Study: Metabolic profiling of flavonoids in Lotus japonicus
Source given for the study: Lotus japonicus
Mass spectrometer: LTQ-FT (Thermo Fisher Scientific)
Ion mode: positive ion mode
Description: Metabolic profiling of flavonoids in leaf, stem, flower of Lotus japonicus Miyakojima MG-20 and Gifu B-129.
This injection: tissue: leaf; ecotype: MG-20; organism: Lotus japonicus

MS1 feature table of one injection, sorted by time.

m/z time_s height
394.207 2999 2.4e4
939.440 2999 1.8e4
399.162 2999 1.5e4
934.485 2999 1.5e4
405.208 2999 9.5e3
1013.531 2999 9.1e3
964.422 2999 7.4e3
1175.583 3000 1.5e4
550.849 3016 8.0e3
607.252 3028 7.2e3
308.000 3068 7.2e3
457.968 3074 1.8e4
304.638 3074 1.3e4
309.998 3074 7.5e3
811.396 3076 1.1e4
203.094 3076 6.3e3
405.710 3079 1.2e4
625.277 3079 1.1e4
203.096 3079 1.0e4
607.266 3079 9.9e3
270.310 3079 8.8e3
270.140 3079 6.1e3
405.203 3087 1.1e4
270.140 3087 9.1e3
203.094 3090 7.9e3
531.276 3092 8.9e3
841.882 3094 2.3e4
459.966 3094 1.2e4
408.501 3094 1.0e4
203.095 3096 8.4e3
610.271 3098 1.1e4
270.309 3098 9.6e3
409.492 3098 9.1e3
480.984 3098 8.8e3
270.306 3098 6.4e3
309.998 3100 8.7e3
305.143 3112 1.2e4
408.500 3112 1.1e4
308.001 3112 7.8e3
271.666 3112 6.5e3
842.880 3114 1.2e4
203.096 3114 1.1e4
610.272 3116 1.1e4
441.955 3117 1.2e4
305.144 3118 1.1e4
270.309 3120 1.0e4
408.494 3122 2.0e4
455.971 3122 2.0e4
459.966 3122 1.4e4
203.096 3122 1.0e4
270.140 3122 9.4e3
270.306 3122 7.0e3
609.258 3131 6.2e3
816.961 3133 1.9e4
304.638 3133 1.1e4
610.271 3133 1.1e4
407.490 3133 6.1e3
405.215 3138 1.8e4
405.465 3141 1.5e4
270.142 3141 1.3e4
408.500 3141 1.0e4
407.501 3141 1.0e4
816.962 3143 1.9e4
610.271 3145 1.1e4
818.958 3145 1.1e4
405.203 3145 1.0e4
405.454 3145 8.4e3
407.490 3145 6.4e3
924.914 3148 7.3e3
270.307 3152 6.1e3
305.143 3153 9.9e3
272.333 3153 7.3e3
271.666 3153 6.7e3
405.215 3156 1.8e4
405.712 3156 1.6e4
304.645 3156 1.5e4
842.883 3156 1.1e4
408.500 3156 1.1e4
409.495 3156 9.9e3
406.499 3156 7.7e3
304.641 3162 2.5e4
304.638 3162 1.1e4
610.270 3162 1.1e4
405.203 3162 1.0e4
409.493 3165 1.0e4
841.880 3168 2.4e4
408.494 3168 2.2e4
407.495 3168 2.2e4
405.214 3168 1.9e4
304.644 3168 1.8e4
811.396 3168 1.4e4
203.096 3168 1.1e4
406.497 3168 7.8e3
272.331 3168 6.4e3
405.464 3169 1.6e4
408.496 3183 2.2e4
270.139 3183 9.1e3
405.454 3183 8.4e3
203.094 3183 8.2e3
406.497 3183 8.1e3
